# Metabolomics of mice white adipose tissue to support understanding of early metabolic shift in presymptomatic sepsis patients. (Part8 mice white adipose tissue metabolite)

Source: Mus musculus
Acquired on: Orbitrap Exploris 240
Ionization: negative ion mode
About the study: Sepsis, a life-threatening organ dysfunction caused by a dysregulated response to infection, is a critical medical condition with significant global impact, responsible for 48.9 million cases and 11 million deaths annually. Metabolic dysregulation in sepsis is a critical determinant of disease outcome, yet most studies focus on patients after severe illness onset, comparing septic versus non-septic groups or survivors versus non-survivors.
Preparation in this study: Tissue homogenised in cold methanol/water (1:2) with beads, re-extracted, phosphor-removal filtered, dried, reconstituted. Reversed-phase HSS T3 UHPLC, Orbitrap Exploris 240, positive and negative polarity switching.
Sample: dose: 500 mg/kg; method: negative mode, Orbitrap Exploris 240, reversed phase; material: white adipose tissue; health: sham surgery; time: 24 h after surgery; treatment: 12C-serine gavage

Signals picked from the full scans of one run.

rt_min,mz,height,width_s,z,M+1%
9.61,145.931,2.6e6,74,-,-
9.61,100.934,1.7e6,5,-,-
9.85,100.934,1.6e6,15,-,-
9.88,133.907,1.7e5,72,-,-
9.96,337.206,7.6e5,4,1,18
9.99,606.039,3.5e5,4,1,43
9.99,596.010,1.9e5,4,1,44
10.01,100.934,1.5e6,12,-,-
10.05,339.200,1.9e6,7,1,21
10.05,328.098,2.8e5,4,1,18
10.06,68.996,1.4e6,5,-,-
10.10,100.934,1.5e6,3,-,-
10.18,100.934,1.6e6,9,-,-
10.18,123.902,2.4e5,88,-,-
10.27,381.232,5.3e5,4,1,25
10.34,100.934,1.8e6,12,-,-
10.36,68.996,1.1e6,6,-,-
10.46,425.258,3.3e5,5,1,22
10.51,100.934,1.6e6,6,-,-
10.56,100.934,9.2e5,3,-,-
10.60,469.284,1.9e5,5,1,36
10.64,68.996,1.2e6,16,-,-
10.68,100.934,1.5e6,14,-,-
10.72,68.996,1.1e6,4,-,-
10.78,68.996,1.1e6,6,-,-
10.85,100.934,1.8e6,5,-,-
10.94,100.934,9.6e5,5,-,-
11.01,100.934,1.4e6,7,-,-
11.08,68.996,1.1e6,13,-,-
11.13,223.901,1.3e5,11,-,-
11.18,100.934,1.8e6,11,-,-
11.21,68.996,1.2e6,26,-,-
11.34,100.934,1.0e6,5,-,-
11.48,100.934,9.7e5,10,-,-
11.52,125.873,1.6e6,199,-,-
11.60,100.934,1.7e6,11,-,-
11.68,68.996,1.1e6,5,-,-
11.72,68.996,1.1e6,5,-,-
11.78,135.902,2.8e6,156,1,1
11.78,100.934,1.8e6,22,-,-
11.93,68.996,1.1e6,11,-,-
12.09,100.934,9.6e5,5,-,-
12.13,68.996,1.1e6,12,-,-
12.17,100.934,1.6e6,3,-,-
12.19,133.907,2.0e5,260,-,-
12.23,100.934,8.9e5,7,-,-
12.34,223.901,1.4e5,20,-,-
12.35,100.934,1.9e6,9,-,-
12.35,125.873,1.6e6,42,-,-
12.35,68.996,1.1e6,8,-,-
12.42,68.996,1.1e6,5,-,-
12.50,100.934,1.0e6,16,-,-
12.55,68.996,1.1e6,10,-,-
12.73,68.996,1.1e6,3,-,-
13.00,68.996,1.1e6,47,-,-
13.02,100.934,1.7e6,15,-,-
13.02,454.135,2.7e5,6,1,17
13.03,464.164,2.1e5,7,1,31
13.11,100.934,1.7e6,5,-,-
13.14,223.901,1.3e5,38,-,-
13.18,100.934,1.7e6,8,-,-
13.24,102.949,4.1e5,219,-,-
13.39,100.934,9.6e5,7,-,-
13.51,100.934,1.8e6,8,-,-
13.61,100.934,1.8e6,7,-,-
13.77,100.934,1.7e6,9,-,-
13.85,100.934,9.5e5,4,-,-
13.89,100.934,9.6e5,3,-,-
13.93,219.951,1.5e5,12,-,-
13.94,223.901,1.4e5,46,-,-
13.96,100.934,9.9e5,3,-,-
14.02,68.996,1.1e6,12,-,-
14.04,100.934,9.4e5,4,-,-
14.06,68.996,1.0e6,7,-,-
14.14,100.934,1.1e6,5,-,-
14.39,68.996,1.3e6,15,-,-
14.44,100.934,2.6e6,18,-,-
14.44,412.192,8.9e5,11,1,23
14.44,474.193,3.3e5,12,1,30
14.44,464.164,2.4e5,12,1,27
14.44,460.213,2.0e5,11,1,25
14.44,425.170,1.9e5,10,1,35
14.44,454.135,1.7e5,13,1,28
14.44,383.190,1.6e5,7,-,-
14.65,68.996,1.1e6,24,-,-
14.76,100.934,1.9e6,3,-,-
14.77,119.908,2.1e5,72,-,-
